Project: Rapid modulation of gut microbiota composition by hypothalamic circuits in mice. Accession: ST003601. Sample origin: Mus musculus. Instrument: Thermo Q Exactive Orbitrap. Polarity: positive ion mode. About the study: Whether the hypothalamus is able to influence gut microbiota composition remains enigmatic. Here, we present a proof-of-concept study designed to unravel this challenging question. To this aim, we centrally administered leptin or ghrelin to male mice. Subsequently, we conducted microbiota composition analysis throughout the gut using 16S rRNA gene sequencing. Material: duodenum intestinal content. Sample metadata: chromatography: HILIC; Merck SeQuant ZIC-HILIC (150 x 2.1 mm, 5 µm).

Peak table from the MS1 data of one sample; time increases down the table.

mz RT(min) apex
184.0603 2.85 5.9e5
201.1232 2.85 3.4e5
228.0864 2.85 3.2e5
532.2932 2.85 2.6e5
300.1914 2.85 2.5e5
428.2498 2.85 2.3e5
189.1232 2.85 1.9e5
212.0916 2.85 1.3e5
316.1862 2.85 1.3e5
228.1228 2.85 1.1e5
175.1075 2.85 8.6e4
415.2180 2.85 7.2e4
494.2566 2.85 6.9e4
309.2250 2.85 5.3e4
380.1922 2.85 5.0e4
203.1390 2.85 4.0e4
282.2786 2.85 3.8e4
166.0498 2.85 3.7e4
130.0862 2.90 1.4e6
325.2117 2.90 6.6e5
229.1180 2.90 3.8e5
145.0317 2.90 2.6e5
661.3554 2.90 2.4e5
326.1342 2.90 1.9e5
675.3329 2.90 1.5e5
163.0558 2.90 1.2e5
116.0528 2.90 1.1e5
114.0372 2.90 1.0e5
420.2223 2.90 7.1e4
122.0600 2.90 6.6e4
403.1985 2.90 5.6e4
70.0652 2.90 4.6e4
500.2487 2.96 1.8e6
482.2932 2.96 1.7e6
83.0577 2.96 4.5e5
464.2820 2.96 4.2e5
371.1921 2.96 1.5e5
203.1025 2.96 1.2e5
490.2323 2.96 8.0e4
106.0525 2.96 7.5e4
156.0721 2.96 3.7e4
195.0877 2.96 3.7e4
215.1025 3.01 1.0e6
120.0655 3.01 6.6e5
210.1487 3.01 5.4e5
666.3847 3.01 2.7e5
272.1602 3.01 2.2e5
108.0807 3.01 2.2e5
392.1481 3.01 2.2e5
83.0407 3.01 1.9e5
263.0694 3.01 1.5e5
627.3695 3.01 1.5e5
147.0763 3.01 1.5e5
304.1321 3.01 1.2e5
243.1336 3.01 9.9e4
208.0602 3.07 6.3e5
426.3574 3.07 4.3e5
67.0418 3.07 3.0e5
343.1969 3.07 2.2e5
126.0549 3.07 1.6e5
444.2441 3.07 1.2e5
375.1293 3.07 1.0e5
83.0681 3.07 8.3e4
198.0759 3.07 7.5e4
267.1718 3.07 5.7e4
153.1022 3.07 4.4e4
107.0604 3.07 4.3e4
71.0604 3.07 4.2e4
80.0369 3.07 4.1e4
76.0736 3.12 9.5e5
137.0457 3.12 7.9e5
102.0913 3.12 7.7e5
84.0573 3.12 7.1e5
290.2842 3.12 4.7e5
283.1030 3.12 4.0e5
308.2208 3.12 2.4e5
162.1276 3.12 1.7e5
82.0527 3.12 9.1e4
373.2080 3.12 9.1e4
182.9852 3.12 5.4e4
176.1134 3.12 5.3e4
276.2684 3.17 1.2e6
83.0630 3.17 8.7e5
318.2786 3.17 7.5e5
496.3087 3.17 5.7e5
91.0519 3.17 5.0e5
372.3101 3.17 4.5e5
371.2284 3.17 2.1e5
212.1391 3.17 1.4e5
219.1740 3.17 1.3e5
288.1551 3.17 1.1e5
143.0815 3.17 1.1e5
101.0709 3.17 1.0e5
157.0971 3.17 7.9e4
181.1335 3.17 5.2e4
382.2582 3.17 5.1e4
330.2995 3.17 4.2e4
656.3999 3.17 4.2e4
312.2892 3.17 4.0e4
375.1872 3.23 3.1e5
240.1956 3.23 1.6e5
61.0376 3.28 6.4e5
61.0268 3.28 6.2e5
304.1500 3.28 3.3e5
527.3690 3.28 2.2e5
286.1760 3.28 2.1e5
61.0347 3.28 1.6e5
698.3531 3.28 7.2e4
348.2891 3.28 4.8e4
252.1593 3.28 4.7e4
198.1238 3.28 4.7e4
514.2832 3.33 1.5e6
496.2723 3.33 1.2e6
146.9803 3.33 8.3e5
574.3156 3.33 5.1e5
103.0633 3.33 4.2e5
358.3312 3.33 3.4e5
72.0809 3.33 3.4e5
226.1591 3.33 1.6e5
510.3449 3.33 1.3e5
152.0706 3.33 1.2e5
121.0649 3.33 7.8e4
126.0995 3.33 7.5e4
144.9791 3.33 5.0e4
884.5324 3.33 4.9e4
463.2219 3.33 4.5e4
124.0869 3.33 4.1e4
342.3365 3.39 1.8e6
368.3522 3.39 1.5e6
228.2686 3.39 1.3e6
170.1175 3.39 8.6e5
224.0836 3.39 7.0e5
207.1856 3.39 3.0e5
83.0576 3.39 2.8e5
560.3362 3.39 2.4e5
435.1905 3.39 1.4e5
407.2386 3.39 1.2e5
204.1748 3.39 1.1e5
340.3206 3.39 8.7e4
78.0662 3.39 7.6e4
537.2990 3.39 7.5e4
219.1857 3.39 7.4e4
209.1285 3.39 5.7e4
242.0316 3.39 4.2e4
231.1338 3.39 3.7e4
320.1274 3.44 4.9e5
320.2946 3.44 2.1e5
118.0685 3.44 1.9e5
241.1698 3.44 1.8e5
357.2132 3.44 1.7e5
113.0709 3.44 1.4e5
136.1122 3.44 1.3e5
256.2634 3.44 1.1e5
227.1025 3.44 8.4e4
192.1747 3.44 7.5e4
361.1539 3.44 6.9e4
357.1766 3.44 6.1e4
558.3198 3.44 5.2e4
212.1439 3.44 4.3e4
420.2228 3.44 4.0e4
423.1981 3.50 9.4e5
240.0358 3.50 4.5e5
529.2943 3.50 3.8e5
190.0711 3.50 3.1e5
480.2781 3.50 3.0e5
104.0529 3.50 2.7e5
486.2337 3.50 2.5e5
193.1700 3.50 1.8e5
387.1695 3.50 1.3e5
176.0377 3.50 1.1e5
233.1842 3.50 9.1e4
208.0640 3.50 7.2e4
462.2670 3.50 5.6e4
513.3000 3.50 3.9e4
139.0503 3.55 7.0e5
180.1383 3.55 6.4e5
272.1240 3.55 2.4e5
126.0662 3.55 1.4e5
244.1291 3.55 1.4e5
148.0605 3.55 1.4e5
517.2916 3.55 9.4e4
499.2919 3.55 8.2e4
575.2854 3.55 7.4e4
294.2060 3.55 6.7e4
373.2082 3.55 6.2e4
134.0270 3.55 6.0e4
417.2341 3.55 5.6e4
228.2322 3.55 5.2e4
643.3652 3.55 5.1e4
428.3887 3.61 7.1e5
60.0447 3.61 3.5e5
108.0808 3.61 1.1e5
81.0422 3.61 8.3e4
486.2921 3.61 7.9e4
240.1229 3.61 7.4e4
387.2235 3.61 6.4e4
414.3729 3.66 8.5e5
125.0962 3.66 7.5e5
353.0834 3.66 7.2e5
82.0482 3.66 6.2e5
140.0707 3.66 4.2e5
384.1440 3.66 4.2e5
426.3730 3.66 2.4e5
221.1107 3.66 2.0e5
178.1591 3.66 1.5e5
454.2660 3.66 1.4e5
442.3680 3.66 1.1e5
144.1748 3.66 1.1e5
376.2843 3.66 9.1e4
276.1012 3.66 9.1e4
331.1611 3.66 8.8e4
441.2230 3.66 7.9e4
286.1395 3.66 7.5e4
759.4343 3.66 6.8e4
218.1652 3.66 6.2e4
504.2081 3.66 6.0e4
110.0601 3.66 5.4e4
369.2159 3.66 4.8e4
200.2373 3.72 1.0e6
234.0794 3.72 6.9e5
152.0498 3.72 4.7e5
115.0503 3.72 3.6e5
154.1227 3.72 2.8e5
257.1131 3.72 1.8e5
194.1177 3.72 1.7e5
632.3577 3.72 1.7e5
647.3393 3.72 1.6e5
476.2174 3.72 1.4e5
251.1059 3.72 1.3e5
227.1542 3.72 1.1e5
412.3575 3.72 8.0e4
131.0162 3.72 7.3e4
424.3567 3.72 6.1e4
215.1543 3.72 6.0e4
503.3015 3.72 5.9e4
154.0611 3.72 5.8e4
271.1804 3.72 4.9e4
117.0659 3.72 4.5e4
426.3213 3.72 3.9e4
430.4044 3.77 1.1e6
84.0574 3.77 5.1e5
530.2973 3.77 9.3e4
276.1381 3.77 8.2e4
433.2292 3.77 5.6e4
401.2394 3.77 3.7e4
392.3159 3.77 3.7e4
463.2520 3.77 3.7e4
482.2936 3.83 9.5e5
306.1117 3.83 6.2e5
232.1808 3.83 6.1e5
416.3887 3.83 3.3e5
465.2856 3.83 3.2e5
210.1278 3.83 3.1e5
446.2244 3.83 2.8e5
152.1070 3.83 2.6e5
402.1981 3.83 1.8e5
286.1759 3.83 1.7e5
205.1700 3.83 1.6e5
179.1543 3.83 1.5e5
393.2229 3.83 1.4e5
212.1281 3.83 1.4e5
498.3251 3.83 1.1e5
512.2676 3.83 1.1e5
419.2247 3.83 6.0e4
316.1867 3.83 5.5e4
86.0236 3.83 4.5e4
466.2773 3.83 3.7e4
83.0404 3.88 2.0e5
257.1648 3.88 1.9e5
186.1853 3.88 1.9e5
326.2073 3.88 1.2e5
164.1435 3.88 8.3e4
213.1386 3.88 7.9e4
220.1696 3.88 7.8e4
192.1383 3.88 6.2e4
183.0766 3.88 5.8e4
414.2345 3.88 5.1e4
456.3682 3.88 4.6e4
442.2289 3.88 4.5e4
201.1388 3.88 3.9e4
155.1543 3.93 3.4e5
269.1647 3.93 1.9e5
176.1434 3.93 1.0e5
196.1082 3.93 7.3e4
316.1502 3.93 4.2e4
71.0605 3.93 4.0e4
212.1182 3.99 1.5e6
226.1227 3.99 7.2e5
216.0842 3.99 2.3e5
350.1379 3.99 1.2e5
403.1645 3.99 9.4e4
211.1078 3.99 6.9e4
666.3842 3.99 5.1e4
175.1231 3.99 4.9e4
248.1757 3.99 3.8e4
464.2824 4.04 1.1e6
173.1326 4.04 7.2e5
196.1122 4.04 7.1e5
60.0447 4.04 3.2e5
180.1383 4.04 3.0e5
580.2432 4.04 3.0e5
222.1852 4.04 2.6e5
165.1387 4.04 2.5e5
186.2217 4.04 2.4e5
272.2219 4.04 2.1e5
414.3215 4.04 1.7e5
545.2933 4.04 1.6e5
342.3002 4.04 1.2e5
165.1275 4.04 1.0e5
562.3191 4.04 1.0e5
384.1862 4.04 8.7e4
312.2894 4.04 7.1e4
129.3310 4.04 6.3e4
184.1334 4.04 4.5e4
199.1231 4.04 4.4e4
534.3283 4.04 4.2e4
262.1801 4.04 4.1e4
252.1496 4.04 4.1e4
231.1704 4.04 3.7e4
191.1544 4.10 3.7e5
243.1492 4.10 1.4e5
128.1434 4.10 1.1e5
188.1646 4.10 5.0e4
444.3838 4.15 4.6e5
162.1278 4.15 3.7e5
240.1958 4.15 2.2e5
517.3624 4.15 1.5e5
194.1541 4.15 1.1e5
178.1229 4.15 7.7e4
227.1390 4.15 4.7e4
170.0965 4.15 4.1e4
222.1489 4.15 4.0e4
312.1917 4.20 3.8e5
414.3367 4.20 3.6e5
83.0803 4.20 1.9e5
442.3680 4.20 1.4e5
502.2988 4.20 1.3e5
187.1231 4.20 1.1e5
229.1184 4.20 1.1e5
247.1290 4.20 1.1e5
412.3056 4.20 8.6e4
332.2982 4.20 7.8e4
208.1698 4.20 6.9e4
387.1875 4.20 6.8e4
254.2114 4.20 6.5e4
172.2061 4.20 4.1e4
521.3322 4.20 3.8e4
178.1340 4.26 1.1e6
158.0999 4.26 4.2e5
284.2948 4.26 3.1e5
496.3272 4.26 2.6e5
502.3107 4.26 1.9e5
83.0398 4.26 1.9e5
513.3542 4.26 1.5e5
375.1872 4.26 1.1e5
534.3573 4.26 9.1e4
440.3524 4.26 6.1e4
239.1390 4.26 5.6e4
359.1926 4.26 5.5e4
206.1542 4.26 4.8e4
214.1229 4.26 3.8e4
139.0502 4.31 9.9e5
196.1698 4.31 4.3e5
150.1279 4.31 3.3e5
430.3682 4.31 1.9e5
177.1388 4.31 1.4e5
261.1081 4.31 1.2e5
226.1438 4.31 1.2e5
163.1231 4.31 1.0e5
324.2896 4.31 9.7e4
140.1434 4.31 6.9e4
236.2009 4.31 5.6e4
148.0606 4.31 4.5e4
168.1384 4.37 7.3e5
173.1075 4.37 5.3e5
446.3993 4.37 4.8e5
767.4010 4.37 2.3e5
174.1027 4.37 2.3e5
200.1071 4.37 2.0e5
219.0977 4.37 1.8e5
269.1010 4.37 1.0e5
428.3524 4.37 7.8e4
244.1292 4.37 7.2e4
106.0500 4.37 6.1e4
229.1335 4.37 4.4e4
201.0872 4.37 4.0e4
90.0914 4.42 1.5e6
123.0554 4.42 1.1e6
166.0724 4.42 7.7e5
160.1333 4.42 6.7e5
182.1541 4.42 6.3e5
183.0918 4.42 6.2e5
151.1231 4.42 4.6e5
190.1340 4.42 1.9e5
293.1860 4.42 1.9e5
169.0761 4.42 1.1e5
781.3802 4.42 1.1e5
121.0397 4.42 8.3e4
312.1304 4.42 7.1e4
195.1493 4.42 5.3e4
